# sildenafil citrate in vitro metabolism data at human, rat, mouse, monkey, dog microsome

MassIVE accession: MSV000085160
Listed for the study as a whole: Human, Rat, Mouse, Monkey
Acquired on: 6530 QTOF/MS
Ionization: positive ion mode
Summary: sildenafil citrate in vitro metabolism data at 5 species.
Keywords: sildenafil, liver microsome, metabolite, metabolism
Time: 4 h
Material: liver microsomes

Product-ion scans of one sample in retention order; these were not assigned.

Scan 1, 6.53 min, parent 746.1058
mass: [108.0450,119.0339,124.0326,136.0634,150.0546,176.9996,277.0565,302.0443,303.0606,318.7629,320.0567,330.0551,396.8338,400.0315,410.0290,428.0326,477.9593,625.9310]
int: [9,12,5,27,36,5,7,100,18,13,21,8,5,15,12,15,11,5]

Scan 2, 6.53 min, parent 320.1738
mass: [121.0666,121.9526,122.9502,134.8930,148.9038,148.9594,152.0626,161.8966,181.9783,182.9076,184.9027,186.9160,188.0046,202.9114,214.8669,219.9406,220.9234,264.8649]
int: [28,27,27,21,13,52,45,15,18,51,97,23,12,100,17,16,43,31]

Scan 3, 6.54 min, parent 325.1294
mass: [106.9504,108.9653,113.0526,114.9605,122.9481,142.9424,146.8793,152.9031,160.9129,166.9357,176.9541,184.8991,186.9104,202.9081,204.9474,220.9245,227.8744,316.8009]
int: [13,26,14,14,11,13,13,10,13,10,9,31,17,100,18,88,12,13]

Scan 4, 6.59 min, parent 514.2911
mass: [100.0543,110.0709,136.0616,181.0879,198.9402,226.0763,240.1004,270.8699,295.0285,336.8424,338.8406,348.8942,378.8247,378.8679,422.8128,424.8088,424.8642,448.8302]
int: [28,42,25,59,44,57,100,49,23,45,26,26,47,25,46,68,39,28]

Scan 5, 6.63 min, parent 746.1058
mass: [108.0460,110.0571,136.0627,150.0557,204.0643,221.0831,276.0689,302.0443,303.0457,320.0555,330.0624,428.0327,429.0313,562.7502,622.6353,631.1041,636.6511,729.1166]
int: [42,10,89,55,15,11,11,100,38,62,18,9,11,9,16,14,9,29]

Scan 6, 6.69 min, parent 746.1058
mass: [108.0434,136.0614,150.0565,151.0621,223.0836,228.1750,274.0676,302.0463,320.0499,389.7085,392.9986,400.0257,569.6303,576.0250,594.0186,637.9521,640.6465,689.2798]
int: [30,100,45,12,9,14,10,40,35,16,10,11,11,9,13,20,9,10]

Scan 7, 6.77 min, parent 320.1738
mass: [111.0431,118.9168,130.0919,130.9513,132.0626,134.0309,140.9638,156.0916,158.0897,159.9016,184.8988,191.1666,196.8991,202.9116,209.8831,214.8502,218.8841,220.9106]
int: [18,13,16,23,45,15,36,18,16,16,65,14,31,100,27,18,25,39]

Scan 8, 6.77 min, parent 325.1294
mass: [119.0348,129.0258,143.0898,147.9031,152.9727,155.9684,171.8707,178.9480,184.8971,188.8871,190.8502,190.9460,200.9184,202.9093,204.9128,220.9226,221.0993,244.8742]
int: [23,8,14,9,10,8,6,12,13,11,6,9,9,100,24,32,7,9]

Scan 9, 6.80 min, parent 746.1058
mass: [136.0617,150.0545,151.0542,160.0720,222.0801,228.1669,259.0688,276.0715,302.0463,303.0519,320.0514,321.0679,477.9753,508.8668,509.1408,593.9994,616.1647,729.0458]
int: [55,19,16,11,10,9,8,18,100,10,24,13,12,9,8,7,5,5]

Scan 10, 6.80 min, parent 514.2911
mass: [100.0471,117.0629,122.9574,124.8600,175.0734,180.0918,229.2599,246.9653,258.0902,294.8384,300.0529,308.8015,328.8379,336.8521,357.8821,380.8526,426.8320,431.1666]
int: [52,100,26,10,56,37,12,47,12,48,11,10,35,21,20,31,11,18]

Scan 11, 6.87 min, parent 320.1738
mass: [105.0635,111.9688,120.9523,136.0621,136.9282,145.0198,149.0588,162.9136,164.0804,166.0206,182.9149,184.9022,198.9346,202.9117,204.9289,217.0544,220.9269,242.8905]
int: [19,17,96,18,28,46,15,19,24,23,37,24,15,100,29,22,19,16]

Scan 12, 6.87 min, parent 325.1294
mass: [102.9416,110.9910,113.9636,132.0303,146.8747,154.8692,178.9582,194.8762,196.9723,202.9117,204.9165,210.9247,220.9177,222.9105,232.8771,234.8501,258.8405,322.8778]
int: [9,10,8,26,8,5,7,5,6,100,5,5,35,15,8,7,11,6]

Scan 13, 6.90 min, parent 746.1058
mass: [108.0459,136.0636,137.0589,150.0614,204.0707,258.0519,276.0605,284.0440,302.0504,303.0489,312.0503,320.0579,381.9994,400.0205,401.0287,596.7090,625.6249,649.1052]
int: [26,39,21,34,9,17,35,14,100,20,19,31,20,9,21,12,26,30]

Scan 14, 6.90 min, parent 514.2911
mass: [100.0520,101.0483,117.0966,123.0545,154.9677,238.9921,246.8663,306.8384,309.8731,312.0386,312.8345,344.1896,366.8696,374.7550,409.7717,426.9545,479.7528,498.7668]
int: [72,27,32,45,66,22,47,32,21,37,39,66,47,100,25,26,64,26]

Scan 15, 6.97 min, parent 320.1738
mass: [100.0471,111.0441,140.9200,142.8625,151.0440,156.9562,159.8963,171.0996,178.9955,182.9368,184.9054,186.9116,196.9635,200.9247,202.9077,220.9498,238.8689,296.7961]
int: [100,26,12,14,28,16,22,16,30,21,25,15,16,13,89,15,15,21]

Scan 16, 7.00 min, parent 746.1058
mass: [136.0673,137.0691,150.0553,178.0844,204.0699,258.0532,276.0732,302.0404,312.0472,319.0746,320.0553,320.8808,321.0685,383.7741,416.0603,429.1177,452.0535,654.7289]
int: [9,11,56,14,53,13,10,100,31,8,28,8,28,12,30,8,8,8]

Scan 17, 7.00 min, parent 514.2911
mass: [100.0541,117.0559,123.0591,136.0589,167.0838,176.0440,201.9941,218.1099,249.8667,258.9254,283.9075,294.0224,296.1056,319.0336,329.8352,354.8938,368.8009,414.7728]
int: [50,80,20,100,16,12,14,45,36,12,19,16,30,18,20,40,62,13]

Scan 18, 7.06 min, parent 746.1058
mass: [108.0499,136.0626,136.1041,150.0595,222.0776,277.0643,302.0500,400.9684,410.0331,428.0550,437.0995,438.1085,470.0666,507.9994,509.0117,551.8140,597.2261,647.6277]
int: [28,60,10,18,13,9,100,13,54,12,17,10,12,50,39,41,9,11]

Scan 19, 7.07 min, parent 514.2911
mass: [100.0485,107.0845,132.0462,175.0034,183.0039,183.8279,196.9129,244.8688,258.9505,291.1092,300.8915,316.8186,318.8245,319.9098,331.1917,356.8741,364.8010,456.0565]
int: [30,44,25,46,48,23,22,99,32,30,23,58,47,32,100,56,54,34]

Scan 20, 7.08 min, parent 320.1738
mass: [113.0499,119.0834,136.9245,140.9571,142.9545,144.9382,146.0328,158.9032,180.9123,181.0882,182.9138,184.9111,186.9123,202.9107,220.9190,241.0503,245.0360,246.8656]
int: [10,21,15,32,23,29,16,25,10,9,28,19,12,100,21,12,13,14]

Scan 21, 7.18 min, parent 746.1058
mass: [136.0577,150.0542,151.0699,175.0151,176.9952,276.0546,302.0447,303.0426,303.9271,312.0422,320.0637,356.1617,489.9862,492.7875,508.5909,518.4211,658.7053,711.0691]
int: [68,65,46,59,16,41,100,29,27,30,32,20,18,17,15,15,19,20]

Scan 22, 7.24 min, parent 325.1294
mass: [100.9671,103.9549,120.9545,137.0931,138.9646,152.9634,153.9131,168.8994,172.9859,178.8721,184.9075,185.9156,189.9257,200.9173,202.9115,220.9190,222.8916,262.8892]
int: [4,21,7,10,7,8,8,9,4,11,12,14,10,14,100,48,8,9]

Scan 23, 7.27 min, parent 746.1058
mass: [136.0609,150.0616,196.0887,276.0759,284.0287,302.0471,314.7981,320.0618,321.0207,340.1364,410.0382,489.9812,575.9899,577.3527,591.6147,591.7869,601.0353,611.6879]
int: [44,27,5,6,10,100,6,28,7,6,5,6,7,11,5,10,5,7]

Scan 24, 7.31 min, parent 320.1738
mass: [102.9438,122.0628,122.9587,128.9556,133.0582,140.9536,141.8908,161.0594,182.9075,183.9062,184.9047,200.9245,201.9177,202.9070,217.0396,224.8723,240.8605,318.0818]
int: [21,48,26,21,29,44,30,17,73,22,65,75,29,100,31,21,34,35]

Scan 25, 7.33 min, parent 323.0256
mass: [101.0651,114.9965,121.0634,122.9469,130.0465,133.9873,140.9495,149.0584,150.0935,156.9551,162.0655,170.9547,202.0281,202.9088,204.9146,220.9231,221.8701,262.8855]
int: [34,21,16,22,18,16,19,38,16,24,21,27,29,100,25,57,30,38]

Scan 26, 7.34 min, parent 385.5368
mass: [121.9535,136.0630,148.0385,153.9013,164.8756,165.0643,198.9407,217.9754,228.8708,229.9174,240.8538,258.8712,262.8380,268.0153,269.9022,271.8884,282.8637,293.8232]
int: [58,100,23,11,16,15,12,49,25,8,8,14,11,10,38,16,9,33]

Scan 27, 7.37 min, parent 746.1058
mass: [136.0625,137.0564,150.0561,174.0521,178.0862,204.0677,232.0876,302.0475,303.0445,320.0552,321.0560,330.0527,400.0242,508.0070,538.7422,546.7524,563.6377,594.0139]
int: [89,26,49,18,27,23,16,100,14,73,14,10,34,17,26,10,16,13]

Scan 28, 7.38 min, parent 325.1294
mass: [103.9514,122.9147,128.9544,136.9229,144.9362,149.0362,159.0164,160.9663,169.8744,179.8805,184.9017,188.8745,190.9231,202.9088,210.9140,220.9176,262.8810,318.8215]
int: [5,3,9,5,5,4,7,7,3,3,16,4,9,100,5,39,8,7]

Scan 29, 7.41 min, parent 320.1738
mass: [122.9499,130.9539,133.0646,138.0253,140.9578,141.8845,156.9556,159.8981,166.9117,168.9050,178.9065,184.9129,200.9229,202.9088,208.8704,218.1064,239.8411,244.8782]
int: [19,23,15,17,59,16,14,12,11,21,17,23,24,100,10,17,35,12]

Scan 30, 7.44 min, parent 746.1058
mass: [108.0534,136.0616,150.0555,204.0550,205.0750,258.0492,271.9481,302.0481,312.0378,316.0780,320.0438,400.0236,401.0365,508.0207,515.0449,540.7946,594.9617,729.0648]
int: [22,41,94,18,68,57,46,100,23,34,37,34,21,24,35,22,40,21]

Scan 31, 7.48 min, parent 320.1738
mass: [103.0615,107.0478,108.0459,113.9517,118.9250,125.0170,141.0211,142.9459,149.0968,158.9191,160.9776,161.1129,183.9064,184.9161,200.9125,202.9097,206.8129,220.9370]
int: [10,37,11,10,12,23,12,28,15,14,10,21,18,14,23,100,10,14]

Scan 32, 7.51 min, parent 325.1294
mass: [120.9557,133.8921,150.9096,157.8824,162.9302,166.9904,174.8805,178.8819,184.8973,194.8822,200.9319,202.9071,208.9155,220.9185,221.8919,230.9969,232.8699,262.8876]
int: [15,6,8,5,10,5,6,4,16,20,12,100,5,33,6,7,8,13]

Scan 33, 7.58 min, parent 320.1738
mass: [100.0391,108.9081,112.9619,121.0648,125.0560,136.9242,161.0557,182.9102,184.8949,184.9651,186.9089,198.9307,201.9172,202.9111,225.1298,238.8977,258.8766,294.2194]
int: [4,21,10,16,7,9,9,16,41,3,12,16,13,100,5,18,18,4]

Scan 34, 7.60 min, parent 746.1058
mass: [108.0429,136.0647,150.0548,176.9878,178.0822,258.0508,302.0441,303.0428,313.0665,320.0619,321.0667,386.7762,394.8792,397.2317,437.0959,532.0388,593.9993,660.1488]
int: [8,18,8,6,26,18,100,5,8,15,8,5,9,21,7,5,5,5]

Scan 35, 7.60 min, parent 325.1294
mass: [102.9421,120.9518,122.9477,126.9178,140.9465,154.8710,162.9346,178.0609,181.0899,202.9081,204.9083,205.8037,214.8588,219.8805,220.9173,232.8683,244.8770,302.8500]
int: [4,6,8,6,10,12,7,5,6,100,21,7,14,6,49,7,8,11]

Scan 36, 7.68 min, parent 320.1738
mass: [102.9399,108.9660,109.9517,114.9441,121.9554,122.9492,160.8908,164.9242,177.0559,190.0738,202.9090,205.9482,220.9192,226.9222,244.8860,249.8046,266.8409,316.8524]
int: [13,19,13,42,16,13,12,23,44,15,100,15,18,18,21,21,18,14]

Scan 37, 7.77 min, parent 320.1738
mass: [102.9455,120.9543,132.9662,135.0367,136.0314,140.9061,142.8834,142.9457,144.9815,148.9028,159.9015,162.9104,184.9050,190.9006,200.9153,202.9100,220.9227,264.9991]
int: [26,25,31,21,28,41,26,32,14,17,34,25,54,32,15,33,100,20]

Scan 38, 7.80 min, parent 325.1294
mass: [101.0483,102.0104,103.0302,132.9008,136.9345,152.8966,155.8677,162.8935,182.9262,184.8968,196.9627,200.9220,202.9099,203.9134,220.9165,246.8792,262.8976,322.8544]
int: [25,19,21,15,21,12,11,14,11,47,12,13,100,17,56,26,14,17]

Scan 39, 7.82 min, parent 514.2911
mass: [100.0512,150.0583,167.0789,215.1699,220.9200,239.1648,269.0968,277.8112,297.8005,306.7633,339.9033,341.0245,383.9812,415.5052,416.2502,422.8143,443.7692,445.3224]
int: [62,60,25,11,39,14,14,100,18,16,21,19,12,17,22,19,14,13]

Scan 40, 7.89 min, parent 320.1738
mass: [100.0471,104.9456,108.0391,125.0623,126.9823,140.9191,140.9557,142.8846,160.9020,177.0476,177.8883,182.9175,188.0811,190.9000,200.9184,202.9074,204.8147,286.8602]
int: [41,26,35,46,32,38,42,28,73,26,36,24,39,24,37,100,22,27]

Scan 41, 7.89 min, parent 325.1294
mass: [104.8995,110.0691,112.9719,121.0991,121.9523,140.9543,171.8660,172.8519,179.2201,184.8968,200.9189,202.9099,203.1782,204.9370,206.9012,218.0660,220.9234,262.8895]
int: [10,16,18,13,9,18,5,7,11,28,6,100,6,5,6,7,87,31]

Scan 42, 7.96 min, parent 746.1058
mass: [136.0558,149.0202,150.0553,176.9924,204.0675,223.0968,241.0791,258.0557,302.0480,302.1112,303.0363,320.0532,321.0598,400.0230,437.4813,616.7853,699.9808,737.3057]
int: [9,18,68,16,9,8,7,54,100,5,20,24,27,12,5,7,12,9]

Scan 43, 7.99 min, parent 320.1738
mass: [104.9887,109.9731,114.9874,118.9722,120.9533,127.0545,140.9222,152.9063,155.8814,160.9572,174.9394,177.0165,182.9091,184.9021,202.0301,202.9114,217.0542,286.8515]
int: [22,23,32,28,52,25,21,39,27,38,20,24,33,39,30,100,24,24]

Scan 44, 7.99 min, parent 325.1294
mass: [107.0832,118.9202,125.0647,129.9811,144.9998,158.1075,159.9108,162.8988,176.8961,184.0785,184.8903,188.9392,200.9146,202.9082,206.8951,208.9772,220.9242,226.8408]
int: [5,26,9,5,11,9,8,11,9,15,16,16,5,100,9,5,29,11]

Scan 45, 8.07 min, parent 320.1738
mass: [104.9365,118.9184,120.9512,122.9507,125.0652,127.0388,132.9202,134.8925,142.9564,149.1216,161.0504,184.8924,186.9190,198.9282,202.9049,220.9211,228.8855,229.0466]
int: [14,15,18,13,14,15,11,21,20,10,10,15,15,9,100,18,10,17]

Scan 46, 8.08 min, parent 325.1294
mass: [103.0766,105.0638,120.0417,121.1042,129.0076,132.9681,141.0220,151.9016,171.8640,172.7921,179.0540,202.9126,204.9069,205.9420,220.9212,222.8912,243.0905,244.8754]
int: [4,5,4,4,5,7,5,6,18,4,9,100,4,4,36,14,5,5]

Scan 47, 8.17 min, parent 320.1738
mass: [100.0471,109.9742,127.9463,133.8967,140.9544,156.8867,159.0678,168.9047,175.0392,184.9067,192.0399,196.9677,198.9348,202.0214,202.9136,214.8614,242.8875,244.8862]
int: [36,24,12,9,7,15,19,5,9,12,7,14,14,16,100,15,6,8]

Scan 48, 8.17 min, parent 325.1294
mass: [100.9693,110.1011,115.9729,116.9712,136.9238,140.9550,154.8729,180.9705,182.9300,184.8944,186.9152,188.9190,196.9185,202.9112,220.9230,221.2043,244.8780,264.8805]
int: [8,7,8,24,26,15,11,11,12,24,12,24,19,100,37,6,17,14]

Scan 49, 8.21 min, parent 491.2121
mass: [136.0580,147.0801,208.0872,238.0957,242.9008,251.8663,253.0659,254.0882,281.0947,282.1052,283.1054,297.0977,303.0811,304.8029,320.0888,326.8634,338.9115,378.9506]
int: [65,37,63,39,50,26,36,74,22,100,38,81,23,23,29,73,34,26]

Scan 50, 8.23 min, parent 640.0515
mass: [129.0993,136.0620,137.0684,138.0758,221.0752,232.0937,312.0681,332.1631,428.0240,430.0415,448.1993,575.6816]
int: [4,100,13,15,2,9,6,2,10,5,3,3]

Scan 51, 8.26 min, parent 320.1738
mass: [100.0515,122.9463,125.0601,133.0314,133.0629,140.9600,160.8874,161.0684,177.0590,178.9170,182.9056,183.9099,184.9062,198.9264,202.9051,218.9364,223.0192,256.8441]
int: [32,42,78,56,23,100,22,20,28,62,70,20,32,25,60,22,27,30]

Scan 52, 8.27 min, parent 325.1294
mass: [121.0524,126.8756,130.9565,138.9595,143.9117,145.9552,161.9331,162.9106,180.9216,182.9142,184.9014,190.9331,196.9608,202.9072,204.9289,220.9197,244.8712,262.8939]
int: [17,34,17,25,14,14,10,10,17,14,48,9,11,100,9,58,22,17]

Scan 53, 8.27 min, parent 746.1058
mass: [108.0462,136.0604,222.0856,275.0836,276.0531,302.0432,303.0462,320.0519,376.8224,386.6661,400.0193,428.0441,508.7660,542.8898,594.9644,606.0966,610.7850,641.1551]
int: [10,48,20,10,9,100,8,18,12,19,5,22,11,8,7,9,6,7]

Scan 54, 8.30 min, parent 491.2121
mass: [100.1006,124.0455,140.9216,156.9455,167.0906,225.1006,281.1034,282.1357,283.1093,305.8006,312.1655,313.1803,327.0282,332.0818,377.1126,380.8545,386.8268,475.1723]
int: [100,47,63,26,65,16,38,15,32,37,46,18,16,15,16,35,40,25]

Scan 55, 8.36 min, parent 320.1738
mass: [102.9436,106.0389,109.0316,111.0820,120.9527,130.9638,136.9167,139.9125,140.9112,145.9693,168.8994,172.9193,173.9239,182.9155,186.9185,189.0505,202.9054,244.8940]
int: [92,21,26,24,34,35,27,33,22,34,21,50,31,44,30,40,100,22]

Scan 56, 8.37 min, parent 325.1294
mass: [113.9364,121.9157,132.9668,134.9436,136.9256,138.9627,140.9105,144.9460,146.9326,165.9337,184.8928,186.8732,188.9189,200.9171,202.9118,209.8800,220.9198,299.8667]
int: [9,18,10,5,16,13,5,9,13,32,8,8,11,20,100,12,43,4]

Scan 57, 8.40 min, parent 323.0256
mass: [102.9401,105.0372,105.0691,120.9512,121.0620,125.9481,133.0584,161.0592,173.0489,184.9003,189.0491,202.9080,208.8805,214.8215,215.8606,217.0498,220.9248,234.8825]
int: [8,10,10,7,19,5,8,8,6,14,8,100,11,5,5,8,42,8]

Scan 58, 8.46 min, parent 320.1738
mass: [100.0511,100.9535,120.9573,128.9547,132.9148,138.9638,139.9907,148.9644,168.9019,171.0526,184.8580,184.9002,189.1417,202.9141,214.8518,220.9223,232.8514,311.7894]
int: [49,6,28,18,25,38,11,21,16,30,36,41,8,100,26,20,41,7]

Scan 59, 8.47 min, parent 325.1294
mass: [114.9473,118.9195,153.9231,154.9658,156.9526,162.9258,164.9586,166.9817,171.9753,178.9031,184.8969,189.0283,196.9559,202.9101,216.9103,220.9213,223.8640,242.9549]
int: [7,21,6,5,6,9,6,9,5,10,13,5,7,100,5,41,10,5]

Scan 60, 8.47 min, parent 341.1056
mass: [108.9641,118.9217,120.9560,122.9526,138.9604,172.9218,182.9080,184.9037,202.9087,202.9751,204.9144,210.2401,213.8735,218.8358,220.9236,222.9093,244.8872,280.8878]
int: [8,4,15,12,16,7,7,10,100,5,2,2,6,19,81,8,20,5]
